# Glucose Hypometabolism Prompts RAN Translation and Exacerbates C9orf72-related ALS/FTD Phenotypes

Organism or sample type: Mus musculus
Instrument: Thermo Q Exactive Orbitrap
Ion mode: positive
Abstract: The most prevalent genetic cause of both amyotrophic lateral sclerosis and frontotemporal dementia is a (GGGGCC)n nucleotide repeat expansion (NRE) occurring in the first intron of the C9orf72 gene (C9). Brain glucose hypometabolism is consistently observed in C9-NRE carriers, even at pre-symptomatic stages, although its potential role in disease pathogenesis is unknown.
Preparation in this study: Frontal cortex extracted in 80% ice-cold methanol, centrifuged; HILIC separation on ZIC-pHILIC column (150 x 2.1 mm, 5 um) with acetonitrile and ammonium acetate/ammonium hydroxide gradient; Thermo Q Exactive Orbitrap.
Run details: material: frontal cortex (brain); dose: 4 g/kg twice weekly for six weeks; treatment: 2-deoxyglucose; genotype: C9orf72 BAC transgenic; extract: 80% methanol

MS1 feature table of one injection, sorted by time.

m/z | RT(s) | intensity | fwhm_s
608.383 | 131 | 2.6e5 | 13
284.169 | 131 | 1.3e5 | 6
261.132 | 131 | 1.1e5 | 6
379.749 | 131 | 8.8e4 | 13
314.216 | 131 | 7.1e4 | 12
405.244 | 131 | 7.0e4 | 11
196.169 | 131 | 6.8e4 | 13
564.357 | 132 | 2.9e5 | 13
296.169 | 132 | 1.4e5 | 8
299.160 | 132 | 1.3e5 | 10
208.154 | 132 | 1.1e5 | 8
208.169 | 132 | 1.0e5 | 15
520.331 | 134 | 3.9e5 | 14
240.143 | 134 | 1.7e5 | 8
191.127 | 134 | 1.3e5 | 8
270.190 | 134 | 8.7e4 | 10
194.153 | 134 | 8.7e4 | 14
302.268 | 134 | 7.9e4 | 24
223.117 | 134 | 6.2e4 | 6
236.164 | 135 | 9.1e4 | 8
441.200 | 135 | 6.6e4 | 13
179.127 | 135 | 5.3e4 | 29
96.063 | 135 | 5.2e4 | 173
210.148 | 135 | 4.7e4 | 25
327.007 | 135 | 4.3e4 | 9
217.154 | 135 | 3.9e4 | 9
181.169 | 136 | 3.8e5 | 14
146.117 | 136 | 2.9e5 | 9
180.101 | 136 | 2.0e5 | 9
195.185 | 136 | 1.8e5 | 19
209.138 | 136 | 8.9e4 | 6
138.055 | 136 | 5.7e4 | 178
84.057 | 136 | 5.2e4 | 133
188.106 | 136 | 4.2e4 | 23
206.153 | 136 | 4.2e4 | 10
216.195 | 137 | 1.2e5 | 12
226.164 | 137 | 1.1e5 | 6
246.151 | 137 | 8.8e4 | 10
180.138 | 137 | 8.4e4 | 18
168.138 | 137 | 7.4e4 | 38
240.195 | 137 | 5.8e4 | 19
196.133 | 137 | 5.4e4 | 23
268.174 | 137 | 4.0e4 | 8
122.096 | 139 | 4.6e5 | 16
215.125 | 139 | 3.4e5 | 9
167.154 | 139 | 1.4e5 | 16
166.122 | 139 | 1.4e5 | 21
172.133 | 139 | 9.5e4 | 73
191.142 | 139 | 9.2e4 | 15
175.132 | 139 | 7.0e4 | 15
226.179 | 139 | 6.6e4 | 14
194.084 | 139 | 6.4e4 | 8
196.117 | 139 | 5.3e4 | 5
204.138 | 139 | 3.7e4 | 14
182.153 | 140 | 3.5e5 | 14
164.073 | 140 | 1.9e5 | 8
117.091 | 140 | 9.0e4 | 12
176.106 | 140 | 4.4e4 | 8
179.063 | 141 | 6.7e4 | 189
228.159 | 141 | 3.8e4 | 5
289.161 | 143 | 1.7e5 | 10
187.122 | 143 | 1.0e5 | 14
184.169 | 143 | 9.5e4 | 50
153.138 | 143 | 8.8e4 | 26
225.195 | 143 | 8.4e4 | 22
203.138 | 143 | 7.0e4 | 10
558.347 | 143 | 5.1e4 | 13
182.138 | 143 | 4.5e4 | 5
198.127 | 143 | 4.5e4 | 14
258.278 | 143 | 4.0e4 | 34
284.206 | 144 | 2.9e5 | 10
267.179 | 144 | 2.8e5 | 12
156.138 | 144 | 2.3e5 | 16
327.200 | 144 | 1.1e5 | 10
212.019 | 144 | 8.1e4 | 10
153.102 | 144 | 5.6e4 | 38
214.144 | 144 | 4.7e4 | 41
193.133 | 144 | 4.5e4 | 22
84.044 | 144 | 3.5e4 | 12
298.215 | 145 | 1.5e5 | 25
200.237 | 147 | 9.1e4 | 22
219.112 | 147 | 5.8e4 | 12
182.117 | 147 | 5.7e4 | 30
173.107 | 147 | 4.8e4 | 12
321.147 | 147 | 4.7e4 | 8
143.126 | 147 | 2.7e4 | 29
283.174 | 148 | 3.0e5 | 9
211.180 | 148 | 7.6e4 | 22
209.201 | 148 | 6.1e4 | 29
184.133 | 148 | 6.1e4 | 34
305.156 | 148 | 5.4e4 | 10
514.321 | 148 | 5.3e4 | 14
230.174 | 148 | 2.8e4 | 17
139.123 | 149 | 1.8e5 | 12
370.257 | 149 | 1.5e5 | 12
320.294 | 149 | 1.2e5 | 29
162.091 | 149 | 6.3e4 | 13
246.242 | 149 | 6.2e4 | 18
470.294 | 149 | 5.7e4 | 9
211.143 | 149 | 3.8e4 | 50
